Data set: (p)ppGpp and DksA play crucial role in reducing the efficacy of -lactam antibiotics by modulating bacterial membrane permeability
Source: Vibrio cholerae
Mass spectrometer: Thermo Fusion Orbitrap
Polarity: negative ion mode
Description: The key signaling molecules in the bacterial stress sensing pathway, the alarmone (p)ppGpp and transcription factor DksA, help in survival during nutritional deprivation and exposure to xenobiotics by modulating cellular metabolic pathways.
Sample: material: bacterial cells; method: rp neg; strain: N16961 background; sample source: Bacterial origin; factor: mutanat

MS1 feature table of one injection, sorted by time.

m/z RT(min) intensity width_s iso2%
257.8567 1.56 5.3e3 18 -
319.9838 1.56 5.2e3 9 -
275.9974 1.56 5.2e3 12 -
199.8869 1.56 4.8e3 46 -
199.9414 1.56 4.5e3 9 -
186.9295 1.56 4.3e3 41 -
165.8438 1.56 4.1e3 34 -
343.8674 1.56 3.9e3 37 -
244.9856 1.56 3.9e3 25 -
291.8747 1.56 3.8e3 37 -
193.8156 1.56 3.8e3 18 -
365.8496 1.56 2.9e3 9 -
221.0667 1.59 2.6e4 12 -
371.9012 1.59 2.4e4 46 -
163.9413 1.59 2.2e4 71 -
111.0086 1.59 2.1e4 16 -
216.8804 1.59 2.0e4 21 -
257.0436 1.59 1.5e4 11 -
317.8305 1.59 1.2e4 66 -
356.8308 1.59 1.2e4 51 -
203.1038 1.59 1.1e4 14 -
163.8973 1.59 1.0e4 60 -
424.8183 1.59 9.8e3 44 -
142.9984 1.59 7.5e3 7 -
167.0210 1.59 7.2e3 12 -
284.0624 1.59 6.5e3 12 -
377.8440 1.59 6.4e3 41 -
269.8452 1.59 6.0e3 64 -
91.2349 1.59 5.9e3 21 -
492.8057 1.59 5.3e3 35 -
394.8911 1.59 5.1e3 37 -
363.8931 1.59 4.9e3 23 -
144.9432 1.59 4.9e3 145 -
291.8651 1.59 4.1e3 27 -
345.9318 1.59 4.1e3 7 -
171.1026 1.59 3.6e3 9 -
322.8869 1.59 2.8e3 23 -
161.0454 1.62 2.3e4 18 -
260.1617 1.62 2.1e4 23 -
150.9827 1.62 1.7e4 42 -
143.9353 1.62 1.3e4 76 -
245.1145 1.62 1.2e4 12 -
198.9364 1.62 1.2e4 69 -
260.9165 1.62 1.2e4 69 -
173.9261 1.62 1.1e4 57 -
164.9475 1.62 1.1e4 76 -
149.0454 1.62 1.0e4 12 -
277.8769 1.62 9.2e3 65 -
102.9486 1.62 8.7e3 179 -
277.1520 1.62 8.7e3 21 -
275.9063 1.62 7.6e3 57 -
223.9629 1.62 6.5e3 55 -
148.9389 1.62 6.4e3 78 -
247.8926 1.62 6.3e3 14 -
280.9893 1.62 6.0e3 14 -
116.9207 1.62 5.3e3 115 -
168.8362 1.62 5.3e3 37 -
259.0406 1.62 5.1e3 11 -
501.9119 1.62 4.8e3 16 -
309.8797 1.62 4.8e3 64 -
150.9343 1.62 4.1e3 28 -
306.9194 1.62 3.4e3 16 -
257.9137 1.64 3.2e4 64 -
205.9359 1.64 1.8e4 69 -
420.8413 1.64 1.4e4 48 -
209.9491 1.64 1.2e4 46 -
232.0828 1.64 1.1e4 14 -
169.0118 1.64 9.8e3 18 -
320.8645 1.64 8.0e3 65 -
266.8509 1.64 5.3e3 35 -
273.8843 1.64 3.2e3 18 -
323.9004 1.67 9.5e3 67 -
173.0087 1.67 9.3e3 11 -
185.9939 1.67 7.1e3 11 -
213.8732 1.67 6.9e3 50 -
392.8686 1.67 6.1e3 32 -
318.1309 1.67 6.1e3 11 -
372.0704 1.67 5.9e3 18 -
307.8959 1.67 5.1e3 48 -
286.9085 1.67 4.3e3 64 -
250.9210 1.67 3.4e3 14 -
250.1450 1.67 2.7e3 16 -
177.9569 1.67 2.5e3 11 -
224.9214 1.70 2.3e4 60 -
242.8876 1.70 1.9e4 60 -
335.8911 1.70 1.9e4 55 -
92.0252 1.70 1.6e4 11 -
213.0129 1.70 1.4e4 14 -
244.1304 1.70 1.1e4 16 -
219.8627 1.70 1.0e4 55 -
290.8741 1.70 8.6e3 11 -
332.9768 1.70 7.4e3 11 -
295.9051 1.70 7.3e3 51 -
184.9160 1.70 7.1e3 67 -
102.9333 1.70 6.8e3 69 -
304.9866 1.70 6.5e3 7 -
304.9440 1.70 6.5e3 9 -
237.9078 1.70 6.2e3 51 -
178.0734 1.70 5.8e3 12 -
160.8926 1.70 5.2e3 69 -
322.9404 1.70 5.0e3 9 -
250.9486 1.70 3.2e3 7 -
267.8481 1.73 3.5e4 65 -
279.9538 1.73 2.6e4 11 -
136.0281 1.73 2.5e4 11 -
347.9413 1.73 2.3e4 11 -
181.0367 1.73 2.2e4 11 -
287.9965 1.73 1.8e4 11 -
192.9898 1.73 1.7e4 11 -
90.9931 1.73 1.4e4 11 -
325.9594 1.73 1.4e4 11 -
260.9774 1.73 1.3e4 9 -
223.8395 1.73 1.1e4 67 -
171.0081 1.73 9.7e3 9 -
210.9497 1.73 9.7e3 37 -
306.9378 1.73 9.5e3 25 -
415.9288 1.73 8.4e3 9 -
246.8645 1.73 8.2e3 42 -
148.9700 1.73 8.1e3 55 -
302.9435 1.73 8.1e3 7 -
230.9560 1.73 7.2e3 53 -
240.9027 1.73 7.1e3 94 -
391.8880 1.73 6.4e3 37 -
327.8595 1.73 5.8e3 53 -
179.9811 1.73 5.1e3 64 -
348.9492 1.73 5.1e3 7 -
292.8704 1.73 5.0e3 21 -
106.9435 1.73 4.9e3 55 -
364.9314 1.73 4.5e3 7 -
114.0195 1.73 4.0e3 25 -
286.0560 1.73 4.0e3 7 -
94.9948 1.73 3.7e3 11 -
196.0227 1.76 3.7e4 14 -
229.8743 1.76 3.7e4 65 -
275.8799 1.76 2.7e4 65 -
220.0089 1.76 2.5e4 11 -
228.9603 1.76 2.0e4 51 -
231.8713 1.76 1.4e4 48 -
272.9579 1.76 1.3e4 12 -
256.8933 1.76 1.1e4 51 -
123.9463 1.76 8.5e3 74 -
236.9565 1.76 8.0e3 11 -
277.9676 1.76 7.2e3 12 -
292.9883 1.76 7.2e3 11 -
288.8771 1.76 7.1e3 11 -
156.8947 1.76 4.1e3 25 -
199.0976 1.76 3.4e3 9 -
396.8813 1.76 3.3e3 7 -
329.8386 1.76 3.2e3 11 -
321.9647 1.76 3.0e3 7 -
91.0142 1.79 1.5e4 25 -
325.8623 1.79 1.3e4 42 -
195.9679 1.79 8.8e3 62 -
134.9878 1.79 5.7e3 145 -
171.1026 1.79 5.0e3 39 -
183.9132 1.79 4.5e3 42 -
437.8316 1.79 4.2e3 23 -
177.0404 1.79 4.0e3 44 -
159.8599 1.79 3.7e3 23 -
324.8589 1.79 3.5e3 16 -
215.8867 1.79 2.7e3 18 -
146.9232 1.82 3.5e4 14 -
243.0988 1.82 2.5e4 21 -
220.1469 1.82 1.0e4 51 -
74.0245 1.82 5.2e3 9 -
231.0988 1.82 4.7e3 14 -
304.8697 1.82 3.9e3 9 -
91.0116 1.85 9.5e3 60 -
207.9761 1.85 6.0e3 158 -
196.9437 1.85 5.6e3 14 -
288.1202 1.85 5.0e3 9 -
375.8437 1.85 4.9e3 46 -
228.0491 1.85 4.6e3 7 -
193.8155 1.85 4.4e3 28 -
286.9124 1.85 3.3e3 14 -
277.9368 1.88 2.1e4 11 -
250.9787 1.88 1.7e4 11 -
335.8566 1.88 1.6e4 9 -
161.0091 1.88 1.3e4 11 -
337.8538 1.88 1.2e4 9 -
355.9143 1.88 8.9e3 9 -
287.8713 1.88 8.0e3 9 -
279.8394 1.88 7.3e3 9 -
297.9007 1.88 6.3e3 35 -
214.9286 1.88 6.1e3 11 -
262.9346 1.88 4.9e3 7 -
212.8847 1.88 4.4e3 39 -
289.9504 1.88 3.4e3 11 -
255.9184 1.88 3.1e3 19 -
257.9549 1.88 2.9e3 12 -
119.9468 1.91 3.4e4 19 -
305.9318 1.91 3.3e4 11 -
277.8424 1.91 2.9e4 9 -
275.8453 1.91 2.7e4 9 -
172.9623 1.91 2.2e4 11 -
554.1235 1.91 1.8e4 11 -
134.8647 1.91 1.7e4 25 -
327.9138 1.91 1.5e4 9 -
252.9969 1.91 1.4e4 9 -
285.8742 1.91 1.3e4 9 -
296.9148 1.91 1.2e4 11 -
133.0505 1.91 1.1e4 11 -
395.9011 1.91 8.5e3 9 -
136.8627 1.91 7.9e3 11 -
276.9784 1.91 7.7e3 9 -
228.9048 1.91 7.3e3 18 -
326.9609 1.91 6.6e3 11 -
366.0709 1.91 6.2e3 23 -
322.9219 1.91 5.9e3 9 -
340.9470 1.91 5.8e3 18 -
267.8954 1.91 5.0e3 7 -
396.8914 1.91 4.9e3 19 -
367.9067 1.91 4.8e3 16 -
231.9436 1.91 4.5e3 28 -
456.8788 1.91 4.1e3 11 -
201.1132 1.91 3.2e3 25 -
366.8698 1.91 3.0e3 18 -
299.9193 1.94 1.9e4 42 -
248.9834 1.94 1.2e4 9 -
272.9609 1.94 1.1e4 11 -
244.9617 1.94 1.1e4 11 -
247.8926 1.94 6.0e3 18 -
345.8853 1.94 5.9e3 7 -
274.8590 1.94 5.0e3 37 -
511.7926 1.94 4.6e3 41 -
595.6637 1.94 4.3e3 14 -
165.8943 1.94 4.2e3 32 -
250.9212 1.94 3.8e3 9 -
178.9489 1.94 3.7e3 14 -
377.8963 1.94 3.5e3 9 -
608.0797 1.94 2.5e3 9 -
191.9462 1.97 2.5e4 44 -
208.9317 1.97 7.8e3 73 -
167.8366 1.97 7.7e3 21 -
443.8656 1.97 7.5e3 39 -
320.9039 1.97 7.2e3 55 -
439.8887 1.97 7.0e3 35 -
421.8836 1.97 5.4e3 44 -
159.0298 1.97 4.5e3 12 -
365.8494 1.97 4.0e3 18 -
94.9948 1.97 3.8e3 18 -
334.8802 1.97 3.6e3 18 -
112.0231 1.97 3.3e3 27 -
303.9137 2.00 3.2e4 67 -
248.9606 2.00 2.3e4 42 -
353.8961 2.00 1.6e4 48 -
134.8660 2.00 1.4e4 23 -
375.8781 2.00 1.2e4 41 -
119.9074 2.00 9.0e3 44 -
398.0486 2.00 7.3e3 16 -
289.8857 2.00 6.5e3 53 -
194.8557 2.00 6.2e3 30 -
169.8336 2.00 5.9e3 34 -
225.9267 2.00 5.0e3 19 -
163.9134 2.00 4.8e3 16 -
278.8534 2.00 4.5e3 51 -
141.0556 2.00 4.4e3 19 -
294.9536 2.00 4.0e3 11 -
192.9589 2.00 3.8e3 37 -
181.9174 2.00 3.7e3 11 -
309.8703 2.00 3.3e3 12 -
324.9426 2.00 3.1e3 7 -
245.8949 2.03 3.4e4 19 -
132.8677 2.03 3.2e4 25 -
150.9827 2.03 1.9e4 14 -
137.0355 2.03 1.6e4 12 -
307.8907 2.03 1.6e4 50 -
197.9632 2.03 8.7e3 53 -
163.9287 2.03 6.4e3 67 -
378.9186 2.03 5.9e3 37 -
283.9134 2.03 5.9e3 60 -
146.9311 2.03 5.7e3 78 -
118.9325 2.03 5.6e3 34 -
114.9897 2.03 5.5e3 11 -
333.9383 2.03 5.1e3 34 -
76.0119 2.03 5.1e3 60 -
330.8993 2.03 4.2e3 12 -
320.8866 2.03 3.6e3 9 -
617.2251 2.03 3.1e3 76 -
172.8301 2.03 3.0e3 19 -
242.9437 2.06 2.4e4 46 -
267.9995 2.06 1.6e4 7 -
215.1038 2.06 1.3e4 18 -
146.9613 2.06 1.2e4 30 -
314.0050 2.06 1.0e4 7 -
316.9481 2.06 1.0e4 42 -
365.8838 2.06 7.5e3 42 -
265.9508 2.06 6.1e3 35 -
329.8387 2.06 4.1e3 9 -
433.8370 2.06 3.7e3 21 -
237.9304 2.09 1.1e4 90 -
326.9036 2.09 1.0e4 50 -
335.9876 2.09 7.1e3 11 -
330.9951 2.09 5.2e3 7 -
186.9340 2.09 3.7e3 16 -
189.8612 2.09 3.3e3 14 -
282.8413 2.12 1.7e4 16 -
112.0402 2.12 2.7e3 11 -
117.0033 2.15 2.2e4 7 -
196.9599 2.15 1.5e4 11 -
397.9168 2.15 1.1e4 12 -
203.0865 2.15 1.1e4 9 -
346.9196 2.15 7.5e3 9 -
430.8941 2.15 5.8e3 7 -
285.9495 2.15 4.8e3 9 -
440.9226 2.15 4.8e3 11 -
449.9482 2.18 3.8e4 9 -
257.9475 2.18 3.5e4 9 44
355.9451 2.18 3.5e4 9 -
397.0366 2.18 3.4e4 5 -
251.9131 2.18 3.3e4 11 -
427.9662 2.18 3.3e4 9 -
204.9934 2.18 3.3e4 12 -
235.9190 2.18 2.9e4 9 -
288.9656 2.18 2.3e4 9 -
236.9687 2.18 2.0e4 12 -
301.8956 2.18 2.0e4 12 -
245.8784 2.18 1.9e4 9 -
273.0020 2.18 1.9e4 9 -
236.9783 2.18 1.8e4 9 -
372.9352 2.18 1.8e4 9 -
199.9419 2.18 1.8e4 9 -
345.9162 2.18 1.5e4 9 -
285.9623 2.18 1.5e4 7 -
294.9750 2.18 1.5e4 9 -
318.9986 2.18 1.4e4 9 -
310.9474 2.18 1.3e4 9 -
290.9658 2.18 1.3e4 7 -
423.9327 2.18 1.3e4 9 -
268.9032 2.18 1.3e4 9 -
314.9867 2.18 1.2e4 7 -
214.9963 2.18 1.2e4 9 -
151.0260 2.18 1.2e4 11 -
239.8890 2.18 1.2e4 9 -
323.9343 2.18 1.1e4 7 -
378.8694 2.18 1.1e4 12 -
265.9190 2.18 1.0e4 11 -
363.9877 2.18 9.7e3 9 -
233.9344 2.18 9.4e3 9 -
220.9400 2.18 8.9e3 9 -
286.9322 2.18 7.2e3 11 -
246.9774 2.18 6.7e3 9 -
404.8852 2.18 6.6e3 7 -
517.9358 2.18 6.6e3 7 -
217.9709 2.18 6.5e3 7 -
269.9111 2.18 5.4e3 7 -
189.9569 2.18 4.9e3 7 -
215.9473 2.18 4.9e3 7 -
405.9276 2.18 4.4e3 7 -
491.9202 2.18 4.3e3 9 -
232.9885 2.21 3.9e4 12 -
300.9920 2.21 3.7e4 9 -
278.9321 2.21 2.9e4 11 -
218.9446 2.21 2.7e4 11 -
206.9153 2.21 2.4e4 9 -
117.0040 2.21 2.1e4 9 -
223.9789 2.21 2.1e4 12 -
117.0352 2.21 2.0e4 7 -
342.0057 2.21 1.9e4 9 -
176.9749 2.21 1.9e4 11 -
282.9709 2.21 1.7e4 11 -
184.9942 2.21 1.6e4 11 -
389.0792 2.21 1.6e4 14 -
275.8657 2.21 1.5e4 9 -
117.0311 2.21 1.5e4 9 -
204.0336 2.21 1.3e4 18 -
312.9478 2.21 1.1e4 7 -
253.9102 2.21 1.0e4 9 -
284.9318 2.21 9.5e3 11 -
283.8522 2.21 8.4e3 7 -
237.9157 2.21 8.4e3 9 -
139.0011 2.21 8.3e3 11 -
385.9695 2.21 8.3e3 7 -
217.9520 2.21 8.0e3 9 -
328.9146 2.21 7.9e3 11 -
303.8925 2.21 7.6e3 9 -
534.9261 2.21 7.3e3 7 -
172.9542 2.21 7.3e3 9 -
217.9620 2.21 6.8e3 7 -
208.9124 2.21 6.7e3 9 -
208.9157 2.21 6.6e3 9 -
267.8984 2.21 6.3e3 9 -
347.9136 2.21 6.2e3 7 -
325.9351 2.21 6.1e3 9 -
294.9838 2.21 6.0e3 9 -
336.9711 2.21 5.9e3 7 -
378.9352 2.21 5.6e3 9 -
252.9818 2.21 5.5e3 9 -
374.8749 2.21 5.5e3 9 -
373.2095 2.21 5.1e3 12 -
267.9079 2.21 4.8e3 7 -
391.9000 2.21 4.2e3 7 -
190.9429 2.21 3.1e3 9 -
329.9294 2.23 3.7e4 12 -
199.8050 2.23 3.2e4 21 -
325.0891 2.23 7.2e3 11 -
254.9761 2.23 5.2e3 7 -
446.8570 2.23 5.0e3 11 -
308.9568 2.23 4.8e3 9 -
361.9067 2.23 4.4e3 7 -
